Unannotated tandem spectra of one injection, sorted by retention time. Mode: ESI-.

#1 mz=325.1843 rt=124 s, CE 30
strong (>30%): 325.1853
medium (5-30%): 243.1994 68.0345

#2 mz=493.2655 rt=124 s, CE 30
strong (>30%): 415.4520 112.9848 61.9885 59.0140

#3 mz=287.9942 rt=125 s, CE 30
strong (>30%): 59.0139
medium (5-30%): 227.9741 203.9753 180.1040

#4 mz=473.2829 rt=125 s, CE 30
strong (>30%): 473.2830
medium (5-30%): 277.2187 78.9191 59.0139
weak (<5%): 175.8232 80.9166

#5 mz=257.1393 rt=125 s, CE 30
strong (>30%): 257.1410 59.0138
medium (5-30%): 155.0703 153.0912 145.0207 137.0612 135.9895 113.0607 94.8571 87.0090 57.0347

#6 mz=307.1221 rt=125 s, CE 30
strong (>30%): 291.0910 223.0285
medium (5-30%): 292.0917 291.1307

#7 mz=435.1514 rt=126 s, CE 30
strong (>30%): 435.1514
medium (5-30%): 419.1220 359.0140 297.9022 285.7465 118.8339 59.0138 57.0349

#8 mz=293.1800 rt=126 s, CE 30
strong (>30%): 293.1797
medium (5-30%): 249.1859 96.9603 59.0139
weak (<5%): 267.7351 122.8992 121.8651 89.1007

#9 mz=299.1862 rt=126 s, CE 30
strong (>30%): 299.1885 217.0034 87.0089 59.0138
medium (5-30%): 266.1206

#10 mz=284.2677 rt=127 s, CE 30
strong (>30%): 284.2673
medium (5-30%): 121.0289 59.0139

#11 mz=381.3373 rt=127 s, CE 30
strong (>30%): 381.3423 217.0040
medium (5-30%): 64.3053 63.3990 63.3333

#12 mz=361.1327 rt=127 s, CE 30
strong (>30%): 361.1336 59.0138
medium (5-30%): 165.1915 73.0292 57.0348

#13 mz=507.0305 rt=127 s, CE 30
strong (>30%): 284.9738
medium (5-30%): 417.0155 294.8467 144.0784 61.9885

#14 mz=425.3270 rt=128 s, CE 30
strong (>30%): 425.3289 228.2058 227.2026 160.5011 116.2414 85.5221 60.8805

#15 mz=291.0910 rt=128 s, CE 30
strong (>30%): 291.0925 73.0291 59.0139
medium (5-30%): 263.7513 106.8761

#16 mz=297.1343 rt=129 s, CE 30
strong (>30%): 297.2437
weak (<5%): 297.2776 297.2090 297.1334

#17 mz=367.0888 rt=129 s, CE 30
strong (>30%): 367.0895
medium (5-30%): 357.2050 145.8345 60.0344 57.9555

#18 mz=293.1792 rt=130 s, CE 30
strong (>30%): 216.8965 146.9029 139.0862 72.4097 61.5955 61.3052

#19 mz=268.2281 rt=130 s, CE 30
strong (>30%): 224.2038 70.0909 67.9452

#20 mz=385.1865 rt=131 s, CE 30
strong (>30%): 353.0395 300.9960 286.7625 113.0616 73.0298 59.0136

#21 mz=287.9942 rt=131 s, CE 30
strong (>30%): 59.0138
medium (5-30%): 227.9733 62.9971 61.9077

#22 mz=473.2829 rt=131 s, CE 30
strong (>30%): 473.2834
medium (5-30%): 59.0138
weak (<5%): 113.0602 87.0086 61.9883

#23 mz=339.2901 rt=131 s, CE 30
strong (>30%): 339.2925
medium (5-30%): 117.9739

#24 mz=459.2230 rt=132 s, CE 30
strong (>30%): 459.2278 279.2272 117.0963 61.9881 59.0139

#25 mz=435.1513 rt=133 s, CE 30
strong (>30%): 435.1516
medium (5-30%): 359.0136 59.0140
weak (<5%): 419.1192 375.0428 220.8369 113.0606 98.0076 65.9773 61.9882

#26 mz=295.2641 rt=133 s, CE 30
strong (>30%): 295.2657
medium (5-30%): 285.1489 244.8946 160.9497

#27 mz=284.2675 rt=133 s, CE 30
strong (>30%): 284.2682
medium (5-30%): 251.7302 196.1952 90.9460 59.0139

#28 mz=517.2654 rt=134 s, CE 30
strong (>30%): 272.1543 237.0209 236.1044 106.9039 61.9882 59.0138 55.9963

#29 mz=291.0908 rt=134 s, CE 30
strong (>30%): 291.0901
medium (5-30%): 193.8966 59.0138

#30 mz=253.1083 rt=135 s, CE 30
strong (>30%): 209.1548
medium (5-30%): 171.2007 87.0093

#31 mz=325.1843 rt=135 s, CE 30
strong (>30%): 325.1857
medium (5-30%): 153.9140

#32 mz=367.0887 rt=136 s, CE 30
strong (>30%): 367.0887
medium (5-30%): 351.0596 149.1103 77.8706 55.0173

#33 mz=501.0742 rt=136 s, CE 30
strong (>30%): 501.0728 304.2379 303.2336 59.0137
medium (5-30%): 485.0471 361.1307 353.0350 284.9758 267.0328 113.0617 61.0081

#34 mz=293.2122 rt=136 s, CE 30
strong (>30%): 293.2133 59.0141

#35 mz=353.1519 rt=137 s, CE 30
strong (>30%): 353.1540
medium (5-30%): 240.0952 224.9170

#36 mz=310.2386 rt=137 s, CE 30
strong (>30%): 294.0896 226.0278
medium (5-30%): 274.2460 223.2073 98.0241

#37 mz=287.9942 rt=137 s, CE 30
strong (>30%): 59.0138
medium (5-30%): 227.9747 203.9741 85.9612

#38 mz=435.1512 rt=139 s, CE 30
strong (>30%): 435.1514
medium (5-30%): 59.0138 57.0344
weak (<5%): 278.8300

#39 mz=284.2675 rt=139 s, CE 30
strong (>30%): 284.2683
medium (5-30%): 86.8786 59.0139

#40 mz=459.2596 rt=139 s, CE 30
strong (>30%): 427.0555 165.7908 87.0088 60.0345 59.0138

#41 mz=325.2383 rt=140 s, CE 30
strong (>30%): 325.2385 101.8690

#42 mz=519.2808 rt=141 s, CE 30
strong (>30%): 416.7309 238.9247 152.0289 73.9571 59.0136

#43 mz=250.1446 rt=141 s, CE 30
strong (>30%): 250.1448
medium (5-30%): 224.6901 158.5384 154.4910 128.7695 101.3767 72.9458 60.1759

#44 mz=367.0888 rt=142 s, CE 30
strong (>30%): 367.0893
medium (5-30%): 351.0612 59.0138
weak (<5%): 66.0839

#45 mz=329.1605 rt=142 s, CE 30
strong (>30%): 329.1628 59.0138
medium (5-30%): 87.0091 80.8902

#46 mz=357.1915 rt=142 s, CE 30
strong (>30%): 357.1896 87.0087 59.0139

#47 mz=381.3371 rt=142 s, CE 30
strong (>30%): 381.3421 217.0027
medium (5-30%): 171.1200 61.9882

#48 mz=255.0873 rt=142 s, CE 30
strong (>30%): 240.2149

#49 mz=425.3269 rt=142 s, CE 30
strong (>30%): 425.3313 355.7679 62.9163 59.0138

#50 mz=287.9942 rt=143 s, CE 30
strong (>30%): 59.0138
medium (5-30%): 227.9728 221.8058 203.9733

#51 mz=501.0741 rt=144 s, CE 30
strong (>30%): 304.2369 303.2329
medium (5-30%): 501.0748 353.0373 303.2751 284.9753 259.2435 214.0491 196.0390 59.0138
weak (<5%): 488.2817 287.2301 78.9592

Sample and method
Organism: Caenorhabditis elegans
Instrument: Thermo Orbitrap ID-X Tribrid
Preparation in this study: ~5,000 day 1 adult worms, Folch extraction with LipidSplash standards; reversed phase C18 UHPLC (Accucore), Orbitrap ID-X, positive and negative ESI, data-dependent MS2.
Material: whole worms (day 1 adults)
Genotype: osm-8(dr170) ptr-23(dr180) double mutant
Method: negative mode lipidomics, C18
Time: day 1 adult
Medium: NGM plates with OP50, 51 mM NaCl
Data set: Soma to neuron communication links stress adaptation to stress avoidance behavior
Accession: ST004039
